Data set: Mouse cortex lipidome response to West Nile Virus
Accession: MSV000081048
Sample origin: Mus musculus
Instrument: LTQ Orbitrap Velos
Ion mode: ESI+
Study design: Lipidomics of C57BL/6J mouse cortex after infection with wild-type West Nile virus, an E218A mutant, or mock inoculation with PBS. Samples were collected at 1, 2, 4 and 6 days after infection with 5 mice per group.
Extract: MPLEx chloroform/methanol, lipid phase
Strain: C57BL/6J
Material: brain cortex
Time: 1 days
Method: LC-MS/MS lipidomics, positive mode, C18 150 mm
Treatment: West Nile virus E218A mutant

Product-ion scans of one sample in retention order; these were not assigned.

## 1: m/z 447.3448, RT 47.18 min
strong (>30%): 141.063 289.094
medium (5-30%): 85.036 99.106 149.010 307.136

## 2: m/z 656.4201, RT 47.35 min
strong (>30%): 499.238 555.301
medium (5-30%): 443.177 611.364

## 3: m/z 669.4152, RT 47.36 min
strong (>30%): 283.178 311.287 385.790 413.075 480.678 499.801 514.612 550.577 572.280 581.487 613.209 651.444 652.449
medium (5-30%): 242.124 287.221 391.932 469.090 571.630

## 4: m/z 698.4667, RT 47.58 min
strong (>30%): 157.040 386.123 387.348 388.308
medium (5-30%): 146.018 167.032 171.097 172.090 173.187 181.067 189.152 197.139 198.123 206.166 210.160 212.092 218.025 221.099 223.222 230.212 235.103 241.176 292.147 294.346 302.271 331.332 350.257 353.247 363.258 371.115 416.436 499.539 611.459 641.280 642.297 652.709

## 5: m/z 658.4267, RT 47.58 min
strong (>30%): 500.242 501.245 557.307
medium (5-30%): 499.238 556.304 613.369
weak (<5%): 444.179 445.181

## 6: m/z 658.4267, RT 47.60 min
strong (>30%): 392.236 613.422
medium (5-30%): 299.166 363.919 455.185 541.514 568.682 579.509 595.645 598.526 612.363 614.034 641.435

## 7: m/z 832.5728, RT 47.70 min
strong (>30%): 183.984
medium (5-30%): 185.036 186.072 647.516
weak (<5%): 207.991 522.511 625.565 734.587 745.658 773.674

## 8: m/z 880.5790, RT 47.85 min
strong (>30%): 183.993 695.622 793.531
medium (5-30%): 373.234 552.294 553.263 570.475 782.697 792.594
weak (<5%): 487.401 568.471 697.775 736.521 760.361 791.602 821.696 836.687 837.680 862.688

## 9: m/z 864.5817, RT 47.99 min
strong (>30%): 258.022 607.637 679.614 784.581 805.992 846.795
medium (5-30%): 183.956 311.157 371.279 372.293 378.150 418.161 554.398 574.552 603.548 614.665 624.037 644.431 647.511 665.644 678.766 681.449 689.413 713.488 720.627 723.480 763.589 764.394 772.567 793.465 806.918 808.404 819.497 834.748 845.250 847.460

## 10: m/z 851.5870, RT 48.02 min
strong (>30%): 102.055 184.073
medium (5-30%): 185.077 279.267 732.575
weak (<5%): 93.070 95.085 104.106 109.101 119.085 121.100 125.000 135.117 324.289 772.571

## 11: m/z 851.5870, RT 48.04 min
strong (>30%): 324.296 566.311 607.552 806.552 851.600
medium (5-30%): 385.298 666.538 732.686 833.644
weak (<5%): 183.955 465.268 496.362 750.722

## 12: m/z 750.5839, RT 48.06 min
strong (>30%): 750.583
medium (5-30%): 184.073
weak (<5%): 359.256 588.531

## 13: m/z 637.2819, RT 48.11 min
strong (>30%): 637.286
medium (5-30%): 99.026 371.046 449.130
weak (<5%): 95.085 109.101 147.117 189.163 197.003 255.023 260.974 311.086 313.102 337.003 369.164 393.065 525.177 581.239

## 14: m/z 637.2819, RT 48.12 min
strong (>30%): 371.033 449.195 450.169 581.342
medium (5-30%): 327.390 369.426 370.378 525.242 582.426
weak (<5%): 141.105 143.102 185.214 197.052 230.997 254.917 335.213 336.178 337.048 393.028 394.128 469.250 526.122

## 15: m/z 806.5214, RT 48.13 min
strong (>30%): 184.002 607.548 806.529
medium (5-30%): 185.054 186.072 533.560 552.314 665.650 788.745
weak (<5%): 413.244 445.337 462.156 478.140 487.347 545.963 589.807 621.651 625.654 687.645 705.501 719.563 763.523 774.603

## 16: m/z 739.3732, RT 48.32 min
strong (>30%): 603.617 641.507 681.525 722.411
medium (5-30%): 155.037 210.962 264.134 265.330 266.291 275.238 291.202 321.279 457.212 474.476 475.486 477.748 481.227 556.527 558.634 562.518 576.635 580.644 597.837 598.572 625.838 629.326 639.408 669.569 677.679 692.809 694.568 696.622 697.762 712.753 731.412 733.295

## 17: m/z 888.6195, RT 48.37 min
strong (>30%): 651.552 703.606
medium (5-30%): 628.609 701.863 702.737 705.559 790.634 828.900 829.537 830.624 870.798
weak (<5%): 280.142 371.315 494.586 497.463 502.269 623.736 627.735 649.726 652.335 689.568 727.881 747.600 787.776 801.771 803.657 805.657 816.676 856.666

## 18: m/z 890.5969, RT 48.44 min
strong (>30%): 258.028 633.615 691.440 705.667 789.402 845.525 872.791 890.588
medium (5-30%): 385.156 408.983 552.512 565.965 585.510 624.476 630.847 634.449 650.338 651.622 653.697 673.682 704.965 728.592 770.609 771.510 791.846 792.514 809.678 827.701 828.478 832.654 836.913 864.604 872.045 873.630
weak (<5%): 554.260 844.865

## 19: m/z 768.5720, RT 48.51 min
strong (>30%): 551.578 627.682 768.581
medium (5-30%): 184.074 495.306 670.515 707.647 736.687
weak (<5%): 170.186 730.485

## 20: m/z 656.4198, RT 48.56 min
strong (>30%): 611.492
medium (5-30%): 191.109 261.115
weak (<5%): 145.175 170.077 171.057 211.086 372.397

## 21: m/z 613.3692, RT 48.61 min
strong (>30%): 500.242 501.245
medium (5-30%): 444.180 445.182 499.239 557.307
weak (<5%): 255.231 283.262 443.177 556.305

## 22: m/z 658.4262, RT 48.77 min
strong (>30%): 500.242 501.245
medium (5-30%): 444.180 445.183 499.238 557.308
weak (<5%): 443.176 556.307

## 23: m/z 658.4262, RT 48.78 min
strong (>30%): 613.457
medium (5-30%): 612.827 640.470
weak (<5%): 284.957 299.099 319.284 406.268 458.514 459.379 623.301 624.510 636.786

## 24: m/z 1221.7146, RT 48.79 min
strong (>30%): 499.308 555.431 611.469
medium (5-30%): 548.286 571.280 599.368 615.483 674.638 678.626 687.476 797.679 1164.001 1203.874
weak (<5%): 869.687

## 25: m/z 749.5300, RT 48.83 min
strong (>30%): 184.073
medium (5-30%): 91.054 133.090 139.122 185.076 311.237 341.305 371.956 385.275 500.221 558.235 577.508 651.512 652.511
weak (<5%): 139.822 187.879 249.297 287.970 293.224 418.769 507.787

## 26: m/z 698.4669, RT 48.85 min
strong (>30%): 331.130 499.240
medium (5-30%): 102.912 102.999 114.017 175.015 275.066 286.747 292.006 332.136 333.135 387.194 399.209 433.449 443.176 531.440 536.514 661.936
weak (<5%): 131.155 665.085

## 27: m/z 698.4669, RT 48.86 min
strong (>30%): 653.594 681.565
medium (5-30%): 145.123 209.143 228.039 239.207 261.114 296.116 322.191 330.923 341.320 352.288 386.272 397.210 562.708 600.693 611.509 637.098 679.391 680.669
weak (<5%): 202.243 219.115 501.769 513.471 547.335

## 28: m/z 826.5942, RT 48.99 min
strong (>30%): 808.701
medium (5-30%): 183.998
weak (<5%): 186.088 524.495 634.886 643.897

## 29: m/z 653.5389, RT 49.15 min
strong (>30%): 341.298 342.309 343.316
medium (5-30%): 140.973 143.024 145.116 155.029 157.125 159.083 161.069 169.040 171.044 172.034 173.151 181.111 183.171 184.097 185.105 186.084 197.070 198.097 199.156 201.089 202.138 210.101 211.096 213.102 224.103 226.135 227.128 267.235 268.241 293.223 367.259 368.285 369.247

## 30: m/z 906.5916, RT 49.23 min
strong (>30%): 651.634 848.636 888.863 889.868
medium (5-30%): 266.921 284.242 355.167 429.133 628.718 629.585 693.440 721.679 734.565 772.419 817.777 819.656 843.706 847.410 861.539 871.799 887.638 898.339
weak (<5%): 351.382 485.522 502.527 593.247 603.810 614.427 637.443 642.314 750.009 750.642 830.853 832.692 870.710 873.871
